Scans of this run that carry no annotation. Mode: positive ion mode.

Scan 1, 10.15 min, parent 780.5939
184.0732 100
780.5880 20
778.5524 10
146.9783 9
124.9998 7
599.4985 6
361.2735 5
389.3087 4
125.0995 4
322.3468 4
600.5032 4
639.5620 4
641.5743 3
390.3039 3
591.5420 3
723.4699 3
577.5095 3
581.3638 3

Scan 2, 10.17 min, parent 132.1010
111.0212 100
97.0098 69
132.1037 56
106.0139 50
86.0983 40
88.0041 39
120.0266 38
121.0233 30
121.9665 23
124.9622 23
118.0256 19
109.0200 18
107.0111 16
117.9581 16
112.0112 12
96.9892 10
123.9638 8

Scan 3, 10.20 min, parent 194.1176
194.1202 100
123.0805 10
177.0681 10
135.0443 10

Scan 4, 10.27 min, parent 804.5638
184.0719 100
804.5604 26
625.5172 9
802.6896 9
801.6903 7
802.5830 7
749.5160 7
605.5410 6
185.0757 6
661.6083 5
339.2859 5
146.9779 4
606.5556 4
801.4854 4
186.0739 4
124.9983 4
131.0857 4
405.2252 3

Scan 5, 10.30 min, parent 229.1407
229.1394 100
189.1129 16
117.9611 12
148.0820 11
173.1101 11
118.9635 10
212.0760 7
227.1258 7
181.9796 6

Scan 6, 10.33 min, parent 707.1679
707.1693 100
184.0741 12
373.0985 8
705.2161 8
223.0603 6
447.1213 6
704.5753 6
563.5359 5
225.0332 5
356.0757 5
374.1003 5
225.0524 5
704.5317 4
355.0692 4
357.0661 4
566.5537 4
372.1023 4
339.2955 4

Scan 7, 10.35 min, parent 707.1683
707.1667 100
563.5436 15
85.1009 9
184.0770 9
704.5594 9
447.1188 7
356.0675 6
223.0678 6
299.0625 6
339.2866 6
315.0829 6
300.0657 6
564.5654 6
705.5013 6
371.0983 5
357.0688 5
173.1262 5
578.5228 5

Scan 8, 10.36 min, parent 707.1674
707.1655 100
184.0716 22
704.5557 11
563.5414 9
565.5494 8
361.0431 8
373.0981 7
282.2772 5
371.0974 5
300.0591 5
357.0737 5
431.0896 5
339.3068 5
705.5453 5
287.0098 4
340.2964 4
125.0003 4
109.0988 4

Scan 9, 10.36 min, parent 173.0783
173.0761 100
132.9883 10
160.9529 10
90.9790 9
130.0592 9

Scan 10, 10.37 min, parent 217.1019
217.1022 100
115.9615 11
199.0749 11
93.9450 11
175.1232 10
133.9731 8

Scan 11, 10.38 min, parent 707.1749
707.1680 100
184.0701 32
563.5355 14
704.5590 12
313.2701 10
564.5506 10
372.1075 8
565.5451 8
705.4737 7
266.9954 7
225.0537 6
282.2885 6
124.9765 6
175.1360 6
209.0920 6
223.0543 6
339.3750 5
429.0885 5

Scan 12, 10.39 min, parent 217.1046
217.1046 100
133.9321 12
175.1214 9
140.9620 8
149.1152 8

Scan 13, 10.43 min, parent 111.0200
97.0098 100
106.0159 93
88.0048 58
100.0120 47
109.0188 43
77.9975 14
111.0202 12
98.0146 11

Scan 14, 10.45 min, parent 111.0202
97.0095 100
106.0149 87
100.0127 51
109.0175 24
88.0060 21
97.9985 17
99.0114 16
101.0104 16
111.0182 12
98.8704 6

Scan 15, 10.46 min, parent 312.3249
312.3250 100
244.8415 14
179.0280 10
212.8658 8
271.0848 8
274.0949 8
164.0703 7
243.9289 6
153.9294 5
310.2314 5
310.3060 5
154.1754 4
309.1243 4

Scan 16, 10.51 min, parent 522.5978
522.5987 100
184.0760 5
131.0811 5
520.5085 4
325.1239 3
520.8263 3
520.3635 3
135.0060 3
142.0168 3
145.1017 3
356.1994 3
271.0552 3
229.1987 3
274.3103 3
336.0130 3
184.8794 3
193.0082 3
302.8289 3

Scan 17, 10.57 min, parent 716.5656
184.0723 100
264.2690 41
698.5623 16
537.5109 14
714.5092 11
536.5151 10
574.4942 10
518.4978 10
573.4832 9
506.4927 9
716.5579 9
699.5558 9
252.2729 8
519.5004 8
147.0130 6
266.2684 5
265.2770 5
379.9127 4

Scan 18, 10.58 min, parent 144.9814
121.9650 100
144.9797 94
131.9632 66
85.0387 12
121.8560 10
124.9348 9
116.9705 8

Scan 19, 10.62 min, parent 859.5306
599.5042 100
184.0741 52
600.5070 51
313.2745 46
601.5234 27
207.9966 26
283.0221 17
859.5428 15
857.5176 14
603.5256 10
125.0012 9
856.5046 7
203.1793 7
602.5167 6
137.1309 6
674.5073 5
850.8043 5
239.2359 5

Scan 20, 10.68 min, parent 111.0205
97.0090 100
88.0027 87
109.0185 87
100.0118 79
106.0163 61
111.0223 33
97.0276 27
96.0095 26
98.0068 25
108.9422 25
89.0042 23

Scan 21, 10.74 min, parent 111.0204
97.0090 100
88.0068 54
77.9988 52
100.0121 40
99.0061 33
78.9995 21
77.9345 20
98.0060 18

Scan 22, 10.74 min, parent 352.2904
184.0728 100
264.2665 70
343.2846 19
265.2685 15
343.7802 13
308.2477 8
185.0574 7
123.1188 5
256.2516 5
213.1231 5
204.9407 5
244.0776 5
334.1074 5
182.0458 5
316.0876 5
218.8737 4
239.2382 4
323.7633 4

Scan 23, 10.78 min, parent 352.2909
184.0722 100
264.2672 71
343.2886 32
265.2668 22
124.9992 16
343.7900 11
185.0717 11
344.2924 9
343.1270 7
95.0846 6
265.2169 5
313.3288 5
314.3261 5
256.2719 4
267.0538 4
271.0238 4
243.1192 4
99.1162 4

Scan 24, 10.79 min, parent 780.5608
184.0720 100
780.5520 62
361.2728 9
146.9806 7
777.5520 6
641.5939 6
185.0770 5
592.5392 5
86.0962 5
392.2805 5
420.3257 4
599.5082 4
389.3166 4
725.5620 4
776.6557 4
639.5596 3
778.5582 3
186.0763 3

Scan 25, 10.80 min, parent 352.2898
184.0734 100
264.2695 40
343.2857 13
125.0013 8
343.7833 8
85.1025 7
265.2761 6
149.0244 5
344.2946 5
308.2422 5
295.0870 4
329.8977 4
185.0435 3
256.2683 3
350.2104 3
197.0457 3
241.1366 3
331.6899 3

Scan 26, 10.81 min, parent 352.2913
184.0728 100
264.2714 58
265.2705 33
343.2861 26
343.7889 13
350.2640 11
86.0951 11
312.3258 11
331.3034 8
124.0879 8
249.0920 8
124.9991 7
239.2297 7
198.9774 6
250.1204 6
164.0745 6
185.0737 6
333.1994 6

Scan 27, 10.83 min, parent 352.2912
184.0732 100
264.2683 47
343.2879 25
265.2668 20
343.7885 8
185.0736 8
172.9146 5
86.0932 5
124.9999 4
349.3925 4
285.9602 4
271.1527 4
270.0670 3
182.1908 3
218.8812 3
199.0935 3
308.2484 3
96.0863 3

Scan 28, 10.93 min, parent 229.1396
229.1375 100
149.0686 13
119.9432 12
184.8870 11
89.0606 8
116.0719 8

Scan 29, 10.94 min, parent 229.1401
229.1403 100
212.1131 16
90.9790 14
158.9618 13
161.0842 10
211.1220 9
186.9826 9
173.0890 8
116.9489 8

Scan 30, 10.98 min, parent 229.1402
229.1408 100
213.1920 13
141.9820 13
196.1043 9
200.1490 9
171.0967 7
210.1292 6
213.0994 6

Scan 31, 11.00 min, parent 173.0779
173.0787 100
131.0539 11
97.0633 9
113.0742 9
154.9663 9
149.9427 7
130.0622 7

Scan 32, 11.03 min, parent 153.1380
153.1384 100
134.9819 8

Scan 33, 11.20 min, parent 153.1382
153.1354 100
125.1062 20
124.0828 15
111.0221 5

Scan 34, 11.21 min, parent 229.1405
229.1396 100
148.0880 18
119.9753 11
200.9700 10
189.1142 8
149.0651 8
186.9773 7
118.9687 4

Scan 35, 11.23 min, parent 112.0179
109.0179 100
100.0115 86
106.0165 85
97.0104 80
98.0069 71
88.0038 57
110.0153 25
101.0122 19
100.0434 9

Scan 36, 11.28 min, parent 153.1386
153.1368 100
124.0892 13
115.9642 13
98.0942 8
110.0688 7
119.9666 6
111.0509 4

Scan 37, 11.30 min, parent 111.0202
97.0091 100
106.0154 87
109.0189 32
88.0010 25
100.0101 20
89.0004 13
98.0072 10
78.9978 9
99.9461 9
97.1203 5

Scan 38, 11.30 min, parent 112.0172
97.0092 100
106.0163 86
110.0163 76
100.0127 62
107.0135 49
98.0083 39
109.0174 38
88.0021 32
101.0097 25
89.0033 22
91.9874 14
105.9949 9
106.0428 8
106.0974 7

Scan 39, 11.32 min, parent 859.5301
283.0182 100
857.5204 50
599.5026 50
207.9978 45
859.5270 42
184.0737 41
600.5052 19
603.5285 17
575.5080 16
673.5098 13
856.5333 12
313.2692 11
601.5128 11
725.5725 9
597.4868 9
282.9820 8
857.4318 8
771.5115 8

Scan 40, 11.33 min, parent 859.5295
599.5038 100
857.5199 93
207.9969 63
283.0221 63
859.5187 58
184.0718 31
856.4985 30
601.5191 25
313.2738 20
600.5154 18
603.5429 15
575.5063 15
856.5825 12
602.5300 11
856.7142 8
120.9663 8
769.4763 8
597.4861 8

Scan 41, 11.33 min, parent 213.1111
213.1115 100
170.0935 10
195.1156 9
193.1115 7
197.1045 7
195.9101 5

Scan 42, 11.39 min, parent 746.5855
184.0722 100
605.5507 35
606.5573 13
359.2582 8
577.5131 6
744.5903 5
185.0756 4
361.2773 4
267.2686 3
143.0926 3
385.2758 3
607.5203 3
145.1033 3
125.0000 3
81.0712 3
184.0403 3
609.5342 3
744.4790 3

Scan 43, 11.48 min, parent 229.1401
229.1439 100
170.0684 9
142.9860 8
119.9763 7
145.9520 7
155.9756 7
159.9731 7
189.1095 7
163.9662 5
106.0563 4
156.0772 3

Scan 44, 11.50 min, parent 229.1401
229.1379 100
189.1146 9
195.0765 9
163.9644 7
184.0902 7
145.9571 7
144.9850 6
167.0531 6
129.9703 6
165.1014 5
173.0785 5
184.8798 5
214.0629 4
188.0943 3

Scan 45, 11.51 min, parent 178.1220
178.1197 100
119.0461 19
125.1079 9
137.0905 7
144.0793 7
161.1044 7

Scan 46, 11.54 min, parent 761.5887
184.0724 100
623.5042 16
761.5929 9
625.5163 8
577.5170 7
759.6312 6
124.9992 4
185.0779 4
624.5076 4
164.0083 4
621.4885 3
758.5852 3
186.0754 3
339.2886 3
719.4550 2
626.5153 2
578.5261 2
85.0892 2

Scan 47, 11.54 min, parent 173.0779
173.0788 100
130.0612 33
131.0657 9
133.0384 5
88.0762 4
132.0695 3

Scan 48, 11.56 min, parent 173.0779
173.0773 100
130.0594 21
90.9807 6
102.0677 6
155.0634 3

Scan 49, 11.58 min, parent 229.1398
229.1402 100
161.0002 11
92.9801 10
145.9563 8
181.9706 7
211.1227 7
214.1125 7
163.9625 7
167.0643 7
148.0862 6
186.9796 6
162.9829 6
188.1019 5
213.0893 5
184.8799 4
190.0865 4

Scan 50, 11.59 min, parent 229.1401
229.1374 100
149.0706 10
184.8829 10
213.1572 9
211.1270 9
214.0499 8
161.0710 7
168.0729 6
121.0969 5
163.9693 5
117.9465 5
188.9758 5
190.0993 3

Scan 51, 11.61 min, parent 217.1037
217.1039 100
158.0813 10
201.1085 10
178.0875 9
186.0791 9
136.0887 8
116.9726 6
148.0586 6
174.9543 4

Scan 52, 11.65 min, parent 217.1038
217.1035 100
80.9460 9
203.1744 7
150.0713 5
151.9299 5
138.1168 5

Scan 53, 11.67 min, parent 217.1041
217.1047 100
133.0775 8
80.9476 6

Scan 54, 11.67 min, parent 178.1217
178.1246 100
119.0481 30
79.9877 13
134.0719 10
91.0530 9
101.0960 8
150.1022 6
132.0701 5
135.9215 5

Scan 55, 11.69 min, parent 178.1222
178.1203 100
119.0471 10
153.9366 9
139.0882 8
136.0841 8
120.0515 6
149.0190 6
146.9093 6
110.0695 5
137.0832 4

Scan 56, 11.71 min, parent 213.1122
213.1110 100
160.0918 11
174.0969 7
167.0903 5
153.0631 5

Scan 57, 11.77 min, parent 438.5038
438.5013 100
345.0892 3
149.9167 2
392.0551 2
199.0488 2
209.0728 2
276.8787 2
426.3024 2
300.2158 2
390.8453 2
267.2614 2
394.8687 2
184.8784 1
184.1343 1
153.8182 1
178.0544 1
355.2289 1
373.7912 1

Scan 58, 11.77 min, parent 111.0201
88.0027 100
100.0093 69
109.0196 69
96.9906 41
98.0093 40
97.0087 31
106.0153 28

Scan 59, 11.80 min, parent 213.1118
213.1121 100
130.0823 16
145.0457 12
175.9838 11
194.1216 9
157.0145 8
78.9984 7

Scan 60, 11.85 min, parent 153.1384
153.1366 100
110.0727 12
131.0157 11
136.1773 10
78.9956 7

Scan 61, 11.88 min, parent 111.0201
97.0090 100
109.0188 61
106.0156 41
100.0132 35
98.0067 25
107.0132 24
91.0084 12
78.9625 12
99.0124 12
111.0228 10
88.0043 10
88.0284 9
104.9969 9
100.0712 5

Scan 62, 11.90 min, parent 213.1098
213.1117 100
130.0853 10
158.0695 10
128.1404 9
84.0460 8
159.0951 8
173.0792 5

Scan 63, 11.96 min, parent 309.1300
309.1302 100
190.9014 15
200.1105 15
307.1854 13
110.0552 12
167.0461 12
261.1524 12
307.1167 11
154.0470 10
248.0958 10
262.8871 10
84.0411 8
307.2172 8
307.1451 7
268.9930 5

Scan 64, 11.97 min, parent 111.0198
97.0089 100
88.0041 77
106.0145 33
98.0072 27
100.0119 16
105.9834 15
78.9996 14
109.0467 12
111.0176 8

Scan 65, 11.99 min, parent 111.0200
97.0093 100
106.0149 23
100.0161 15
78.9995 9
107.0130 9
108.0136 8
88.0055 8
98.0072 7
87.9892 6
82.9362 6

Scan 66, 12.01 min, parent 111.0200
97.0098 100
109.0187 54
100.0145 25
106.0123 24
83.9965 19
100.9498 12

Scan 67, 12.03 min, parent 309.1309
309.1305 100
90.9775 12
172.9793 12
284.0174 12
226.1145 12
122.0306 11
140.0334 11
210.9531 10
283.1275 10
140.9011 9
196.0591 9
307.2430 9
189.1003 8
280.1711 6
185.9242 5

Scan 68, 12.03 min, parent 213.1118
213.1111 100
130.0887 14
194.9290 8
206.2593 8
119.0610 5

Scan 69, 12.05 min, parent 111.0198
88.0044 100
106.0162 87
109.0207 42
97.0090 35

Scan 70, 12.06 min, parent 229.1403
229.1418 100
119.9743 8
148.0905 5
165.9597 5
95.0839 5
142.9686 4
142.9937 4
190.9033 4
169.0777 4
186.9797 4
137.9841 4
186.9464 4
188.1293 3
174.0715 3
184.8887 3
189.1139 3
158.9677 2
201.9734 2

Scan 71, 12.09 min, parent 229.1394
229.1385 100
163.9638 12
187.0609 6
184.0978 5
190.1090 5
129.9720 5
174.1021 5
184.8875 4
172.0866 4
213.1021 4
149.0699 4
107.0566 4

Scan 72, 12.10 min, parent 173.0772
173.0774 100
130.0597 36

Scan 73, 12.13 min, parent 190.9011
190.8992 100
104.0126 55
131.0267 34
151.0853 31
148.0961 29
121.0756 28
108.0430 26
109.0679 25
176.1136 25
175.0885 22

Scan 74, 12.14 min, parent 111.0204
97.0091 100
88.0044 58
106.0163 43
93.0048 23
111.0208 21
89.0035 15
91.0027 11
100.0128 9

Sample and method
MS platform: maXis
Preparation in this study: Tissue and fecal extracts in solvent, with extraction solvent blanks, pooled QC and dilution series; LC-MS on a maXis QTOF.
Run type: pooled QC
Data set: CalTech murine model autism study
